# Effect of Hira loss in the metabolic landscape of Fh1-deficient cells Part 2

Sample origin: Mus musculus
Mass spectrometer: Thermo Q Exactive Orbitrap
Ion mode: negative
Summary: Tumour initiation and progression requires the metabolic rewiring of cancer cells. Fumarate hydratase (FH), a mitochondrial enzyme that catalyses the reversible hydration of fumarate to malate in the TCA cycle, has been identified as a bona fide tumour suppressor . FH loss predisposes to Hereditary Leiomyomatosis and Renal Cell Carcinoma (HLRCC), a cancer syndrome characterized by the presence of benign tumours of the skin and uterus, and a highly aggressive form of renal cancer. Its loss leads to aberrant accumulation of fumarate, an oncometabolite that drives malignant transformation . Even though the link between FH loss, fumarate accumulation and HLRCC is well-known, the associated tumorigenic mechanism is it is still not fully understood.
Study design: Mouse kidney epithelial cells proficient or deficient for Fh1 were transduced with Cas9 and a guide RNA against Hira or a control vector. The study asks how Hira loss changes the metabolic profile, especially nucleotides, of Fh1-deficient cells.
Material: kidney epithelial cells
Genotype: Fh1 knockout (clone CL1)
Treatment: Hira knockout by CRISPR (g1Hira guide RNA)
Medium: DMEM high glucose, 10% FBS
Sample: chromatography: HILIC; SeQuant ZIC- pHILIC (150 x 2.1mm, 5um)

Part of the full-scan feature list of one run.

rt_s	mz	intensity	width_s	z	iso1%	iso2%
255	87.045	1.6e6	6	-	-	-
257	129.039	1.1e7	20	1	2	1
258	128.035	2.0e8	11	1	0	-
258	257.078	5.2e6	15	1	12	2
260	279.060	2.3e6	23	-	-	-
262	87.045	1.5e6	26	-	-	-
263	155.010	4.8e6	19	1	11	-
263	111.020	4.1e6	19	-	-	-
268	115.077	3.4e6	113	-	-	-
270	101.061	8.8e6	62	-	-	-
270	91.022	3.2e6	24	-	-	-
272	166.054	6.0e6	11	-	-	-
272	93.035	2.0e6	25	-	-	-
277	129.039	1.5e6	8	-	-	-
279	166.054	6.6e6	44	-	-	-
279	143.108	2.6e6	278	-	-	-
280	115.004	2.9e6	25	-	-	-
281	146.046	2.4e7	25	1	6	-
281	171.139	1.9e6	278	-	-	-
282	187.072	2.7e6	26	1	8	-
284	87.045	1.5e6	9	-	-	-
285	148.044	9.9e6	6	-	-	-
285	101.061	7.9e6	13	-	-	-
285	116.035	1.3e6	28	1	5	-
287	93.035	2.0e6	23	-	-	-
294	87.045	1.6e6	58	-	-	-
295	91.022	2.8e6	10	-	-	-
295	192.034	1.4e6	24	1	7	7
296	148.044	3.1e7	14	1	0	5
296	149.047	1.7e6	18	1	8	-
299	169.098	2.3e6	39	1	10	-
299	203.067	1.6e6	24	-	-	-
305	91.022	2.8e6	8	-	-	-
316	203.083	2.1e7	19	1	13	1
316	91.022	3.0e6	26	-	-	-
316	414.171	2.4e6	20	1	21	5
317	429.155	1.3e6	16	1	24	3
329	157.025	1.3e6	29	-	-	-
336	151.026	3.1e6	24	1	6	-
336	93.035	1.9e6	63	-	-	-
340	101.061	8.3e6	52	-	-	-
343	166.054	6.7e6	27	-	-	-
345	91.022	2.9e6	9	-	-	-
350	243.062	1.3e6	19	1	11	-
354	94.981	1.3e6	25	-	-	-
358	91.022	2.9e6	10	-	-	-
359	166.054	6.6e6	20	-	-	-
364	116.072	3.3e7	24	1	6	-
365	237.125	4.6e6	45	1	14	-
365	94.981	1.5e6	11	-	-	-
368	124.122	8.3e6	23	1	6	-
368	91.022	3.2e6	13	-	-	-
368	93.035	1.9e6	68	-	-	-
369	87.045	1.6e6	40	-	-	-
383	151.061	4.3e6	20	1	6	-
383	115.077	3.2e6	77	-	-	-
384	91.022	2.8e6	14	-	-	-
396	114.056	5.7e6	23	1	6	1
396	91.022	2.9e6	13	-	-	-
397	80.917	1.3e6	32	-	-	-
399	78.919	1.3e6	29	-	-	-
402	91.022	2.9e6	19	-	-	-
404	166.054	6.4e6	18	-	-	-
406	135.030	4.9e6	84	1	5	1
412	101.061	8.1e6	74	-	-	-
412	166.054	6.4e6	16	-	-	-
412	87.045	1.5e6	40	-	-	-
427	258.982	1.4e6	19	1	8	102
428	134.895	1.5e6	16	-	-	-
436	96.970	7.9e6	14	-	-	-
436	134.895	1.5e6	16	-	-	-
437	93.035	1.6e6	34	-	-	-
442	367.106	4.0e6	20	1	14	4
445	179.056	4.7e6	26	1	8	2
445	115.077	2.4e6	49	-	-	-
445	212.024	1.5e6	31	1	7	-
450	215.033	1.4e8	26	1	7	34
450	134.895	1.4e6	29	-	-	-
452	238.025	1.5e6	25	-	-	-
453	96.970	1.4e7	17	-	-	-
457	91.022	2.0e6	28	-	-	-
460	180.067	2.7e7	26	1	10	1
460	246.057	8.7e6	46	-	-	-
461	96.970	1.6e7	6	-	-	-
462	216.043	5.6e6	21	-	-	-
462	169.098	2.8e6	29	1	10	-
463	248.054	3.1e6	49	-	-	-
463	218.040	2.1e6	20	-	-	-
465	92.928	1.6e6	26	-	-	-
465	117.019	1.3e6	27	-	-	-
467	94.925	1.3e6	21	-	-	-
473	157.037	8.4e6	15	1	5	1
476	96.970	1.8e7	16	-	-	-
478	98.967	6.7e6	41	-	-	-
487	96.970	1.9e7	13	-	-	-
496	96.970	2.1e7	10	-	-	-
496	98.967	7.8e6	23	-	-	-
500	96.970	2.0e7	8	1	1	1
500	128.035	1.1e7	38	1	6	1
500	117.019	3.8e6	32	1	4	-
